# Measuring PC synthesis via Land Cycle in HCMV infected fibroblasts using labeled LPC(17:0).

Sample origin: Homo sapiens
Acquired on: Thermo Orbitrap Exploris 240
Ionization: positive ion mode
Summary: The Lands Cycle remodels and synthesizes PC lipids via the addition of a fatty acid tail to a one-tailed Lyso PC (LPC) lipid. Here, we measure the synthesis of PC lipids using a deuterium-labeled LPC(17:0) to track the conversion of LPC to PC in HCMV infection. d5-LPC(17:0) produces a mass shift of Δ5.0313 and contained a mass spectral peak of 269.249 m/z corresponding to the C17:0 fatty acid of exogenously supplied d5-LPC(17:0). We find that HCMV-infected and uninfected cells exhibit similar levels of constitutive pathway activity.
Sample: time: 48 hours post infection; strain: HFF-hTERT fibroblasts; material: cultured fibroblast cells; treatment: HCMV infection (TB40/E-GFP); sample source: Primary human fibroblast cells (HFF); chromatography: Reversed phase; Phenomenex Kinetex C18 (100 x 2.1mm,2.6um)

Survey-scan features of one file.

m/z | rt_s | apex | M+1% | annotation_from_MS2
730.574 | 458 | 1.5e6 | - |
785.085 | 458 | 8.4e5 | - |
738.542 | 459 | 2.4e6 | 54 | C42H77NO7P+
534.524 | 459 | 1.7e6 | - | Cer 35:1;O2, C35H69NO3 [M+H-H2O]+
876.568 | 459 | 1.6e6 | - |
824.555 | 459 | 1.4e6 | 51 |
796.075 | 459 | 1.1e6 | - |
893.559 | 459 | 7.9e5 | - |
867.543 | 459 | 7.9e5 | - |
786.599 | 460 | 3.8e8 | 50 |
842.589 | 460 | 1.1e6 | 56 |
809.083 | 460 | 1.0e6 | - |
1572.192 | 460 | 8.1e5 | 79 |
834.599 | 460 | 2.3e7 | 52 | C48H84NO8P [M+H]+
794.605 | 460 | 1.3e7 | 48 | PC O-38:5, C46H84NO7P [M+H]+
794.568 | 460 | 6.2e6 | 55 |
798.599 | 460 | 6.1e6 | 52 |
1108.771 | 460 | 4.0e6 | 66 |
1130.752 | 460 | 2.9e6 | 45 |
856.581 | 460 | 1.4e6 | 54 |
732.590 | 460 | 1.4e6 | - |
816.550 | 460 | 1.2e6 | 64 |
537.535 | 461 | 4.7e7 | 37 | C34H69N2O2+
764.639 | 461 | 1.1e7 | 56 |
638.655 | 461 | 8.5e6 | 38 |
624.640 | 461 | 3.4e6 | 42 |
559.517 | 461 | 1.1e6 | - |
282.279 | 461 | 1.0e6 | - |
596.608 | 461 | 8.3e5 | - |
877.572 | 461 | 8.0e5 | - |
810.599 | 462 | 9.3e7 | 51 | C46H85NO8P+
610.184 | 462 | 2.3e6 | 42 |
726.542 | 463 | 8.4e6 | 47 |
860.615 | 463 | 2.1e6 | 64 |
748.524 | 463 | 1.9e6 | 72 |
733.593 | 463 | 7.8e5 | - |
702.542 | 463 | 1.7e7 | 44 | C39H76NO7P [M+H]+
614.535 | 463 | 1.5e7 | 39 | C36H68O6 [M+NH4]+
1134.786 | 463 | 1.5e7 | 65 |
1156.768 | 463 | 9.4e6 | 72 |
698.629 | 463 | 8.6e6 | 49 |
724.525 | 463 | 4.4e6 | 36 | C39H76NO7P [M+Na]+
453.394 | 463 | 2.5e6 | 30 |
684.613 | 463 | 1.8e6 | 34 |
1182.765 | 463 | 8.0e5 | 67 |
619.490 | 464 | 2.5e6 | 59 |
809.652 | 464 | 2.0e6 | - |
1194.817 | 466 | 1.2e6 | 88 |
797.652 | 466 | 1.1e6 | 53 |
718.574 | 467 | 1.3e7 | - | C40H81NO7P+
824.615 | 467 | 2.5e6 | 57 | C47H87NO8P+
820.620 | 467 | 1.5e6 | 61 | PC O-40:6, C48H86NO7P [M+H]+
720.580 | 467 | 1.1e6 | - |
780.589 | 467 | 8.2e5 | - |
774.600 | 467 | 3.7e7 | 44 |
836.615 | 467 | 1.8e7 | 54 |
858.597 | 467 | 1.2e6 | 44 |
728.558 | 469 | 6.9e6 | 50 |
719.577 | 469 | 5.6e6 | - |
759.636 | 469 | 4.6e6 | 47 | C43H88N2O6P+
798.540 | 469 | 2.5e6 | 53 |
776.558 | 470 | 8.2e6 | 46 |
776.605 | 470 | 3.9e6 | - |
769.592 | 470 | 3.6e6 | - |
750.540 | 470 | 2.2e6 | 54 |
740.557 | 470 | 1.2e6 | 46 |
746.595 | 470 | 8.1e5 | - |
586.504 | 471 | 4.1e7 | 36 |
670.598 | 471 | 2.4e7 | 44 |
425.362 | 471 | 1.3e7 | 26 | C26H49O4+
397.331 | 471 | 1.2e7 | 27 |
591.459 | 471 | 8.8e6 | 39 |
656.582 | 471 | 4.8e6 | 48 |
628.551 | 471 | 3.4e6 | 38 |
607.433 | 471 | 2.1e6 | 35 |
668.582 | 471 | 1.2e6 | 50 |
1159.929 | 471 | 9.7e5 | 77 |
796.522 | 471 | 8.8e5 | 42 |
642.566 | 471 | 2.4e6 | 46 |
613.514 | 471 | 1.5e6 | 29 |
752.558 | 472 | 2.1e7 | 47 |
768.589 | 472 | 6.8e6 | - |
774.540 | 472 | 5.4e6 | 47 |
1361.864 | 472 | 2.9e6 | 81 |
1339.882 | 472 | 2.5e6 | 82 |
566.550 | 472 | 2.3e6 | 50 | Cer 36:1;O2, C36H71NO3 [M+H]+
369.300 | 472 | 2.1e6 | 26 | C22H41O4+
968.699 | 472 | 1.0e6 | 49 |
744.590 | 473 | 2.0e7 | 48 |
770.568 | 473 | 1.7e7 | 51 |
548.540 | 473 | 6.7e6 | 45 | C36H70NO2+
720.590 | 473 | 4.1e6 | 51 |
792.550 | 473 | 3.9e6 | 47 |
588.532 | 473 | 1.3e6 | 45 |
946.718 | 473 | 1.2e6 | 53 |
1498.121 | 473 | 1.1e6 | 89 |
746.569 | 474 | 4.3e7 | 47 |
785.652 | 474 | 1.3e7 | 50 | SM 40:2;O2, C45H89N2O6P [M+H]+
605.550 | 474 | 1.8e6 | 49 | C39H73O4+
1492.131 | 474 | 1.1e6 | 101 |
1514.113 | 474 | 1.1e6 | 105 |
530.441 | 474 | 9.7e5 | - |
1122.786 | 474 | 8.7e5 | 80 |
768.550 | 475 | 8.9e6 | 49 |
808.665 | 475 | 9.5e5 | 62 |
830.647 | 475 | 9.0e5 | 34 |
800.615 | 475 | 9.4e6 | 50 | C45H86NO8P [M+H]+
994.715 | 475 | 2.4e6 | 59 |
662.608 | 475 | 2.0e6 | 36 |
790.533 | 475 | 1.4e6 | 53 |
972.733 | 476 | 3.5e6 | 61 | Hex2Cer 42:2;O2, C54H101NO13 [M+H]+
862.631 | 476 | 2.7e6 | 50 | PC 42:6, C50H88NO8P [M+H]+
807.634 | 476 | 1.3e6 | 48 |
762.601 | 477 | 1.7e7 | 52 |
796.584 | 477 | 4.6e6 | 46 |
778.574 | 477 | 3.2e6 | 52 | C45H81NO7P+
800.555 | 477 | 1.4e6 | 48 |
818.566 | 477 | 1.1e6 | 50 |
813.619 | 478 | 2.9e7 | 27 |
747.609 | 478 | 8.1e6 | 25 |
770.605 | 478 | 6.2e6 | - |
782.605 | 478 | 8.3e5 | 53 |
833.649 | 479 | 2.9e6 | 58 | C47H91N2NaO6P+
761.653 | 479 | 7.9e5 | 55 |
812.615 | 480 | 5.8e7 | - | C46H86NO8P [M+H]+
811.667 | 480 | 3.0e7 | 49 | C47H92N2O6P+
746.606 | 480 | 1.8e7 | - |
796.620 | 480 | 6.5e6 | 50 |
771.608 | 480 | 3.1e6 | - |
840.637 | 480 | 1.8e6 | 22 |
895.575 | 480 | 9.9e5 | - |
806.566 | 481 | 1.3e6 | - |
794.566 | 481 | 1.1e6 | - |
811.099 | 481 | 1.0e6 | 39 |
822.598 | 481 | 8.5e5 | - |
788.615 | 483 | 3.5e8 | 49 | PC 36:1, C44H86NO8P [M+H]+
838.631 | 483 | 1.0e7 | 54 |
772.621 | 483 | 6.1e6 | 43 | PC O-36:2, C44H86NO7P [M+H]+
772.584 | 483 | 3.7e6 | 45 |
568.566 | 483 | 1.7e6 | 32 |
826.571 | 483 | 1.3e6 | 49 |
878.584 | 483 | 2.5e6 | 49 |
777.619 | 483 | 9.6e5 | - |
868.555 | 483 | 8.1e5 | 55 |
776.556 | 484 | 1.3e6 | - | C43H80NNaO7P+
773.652 | 484 | 9.4e5 | 43 | C44H90N2O6P+
684.202 | 485 | 2.4e6 | 62 |
1136.802 | 486 | 1.2e7 | 61 |
799.667 | 486 | 8.2e6 | 45 | C46H91N2O6P [M+H]+
1158.784 | 486 | 7.6e6 | 66 |
776.617 | 488 | 1.2e6 | - |
821.650 | 488 | 9.4e5 | 56 | C46H91N2O6P [M+Na]+
1162.818 | 489 | 1.1e6 | 49 |
663.453 | 490 | 1.9e8 | 46 |
764.573 | 490 | 7.0e7 | 50 |
680.479 | 490 | 3.4e7 | 45 |
814.631 | 490 | 2.4e7 | 52 | C46H88NO8P [M+H]+
750.558 | 490 | 2.2e7 | 52 |
1342.927 | 490 | 1.4e7 | 89 |
685.435 | 490 | 1.0e7 | 45 |
722.526 | 490 | 8.0e6 | 44 |
754.574 | 490 | 4.3e6 | 45 | C43H81NO7P+
707.490 | 490 | 4.1e6 | 51 |
736.542 | 490 | 3.2e6 | 45 |
607.391 | 490 | 3.2e6 | 40 |
762.558 | 490 | 2.7e6 | 44 |
701.409 | 490 | 2.2e6 | 48 |
1347.882 | 490 | 2.1e6 | 68 |
780.589 | 490 | 1.5e6 | - | C45H83NO7P+
1427.020 | 490 | 1.5e6 | 103 |
660.592 | 490 | 1.2e6 | 47 |
1413.005 | 490 | 1.0e6 | 91 |
694.495 | 490 | 7.9e5 | 49 |
918.708 | 490 | 7.8e5 | 60 |
565.566 | 491 | 4.9e7 | 38 | C36H73N2O2+
666.687 | 491 | 8.1e6 | 45 |
730.574 | 491 | 4.5e6 | 51 | C41H81NO7P+
784.665 | 491 | 2.7e6 | 50 |
826.631 | 491 | 2.7e6 | 51 | C47H88NO8P [M+H]+
1228.013 | 491 | 2.3e6 | 83 |
766.654 | 491 | 8.9e5 | 43 |
624.640 | 491 | 8.3e5 | 38 |
652.671 | 491 | 2.5e6 | 58 |
806.647 | 491 | 2.3e6 | 56 |
587.548 | 491 | 1.3e6 | 48 |
752.555 | 492 | 1.4e6 | 54 |
610.540 | 493 | 8.8e5 | 40 |
711.660 | 493 | 8.7e5 | 52 |
810.681 | 494 | 6.7e6 | 57 |
832.662 | 494 | 6.4e6 | 54 |
798.600 | 494 | 4.1e6 | 50 |
792.670 | 494 | 1.5e6 | 47 |
820.581 | 495 | 1.6e6 | 48 | C45H84NNaO8P+
865.650 | 496 | 9.3e5 | 28 |
756.590 | 496 | 8.5e5 | 51 |
802.631 | 498 | 2.8e6 | 48 | C45H88NO8P [M+H]+
612.592 | 498 | 1.3e6 | 41 | C38H78NO4+
822.636 | 498 | 8.8e5 | - |
787.668 | 499 | 2.0e7 | 49 |
974.749 | 499 | 3.0e6 | 61 | Hex2Cer 42:1;O2, C54H103NO13 [M+H]+
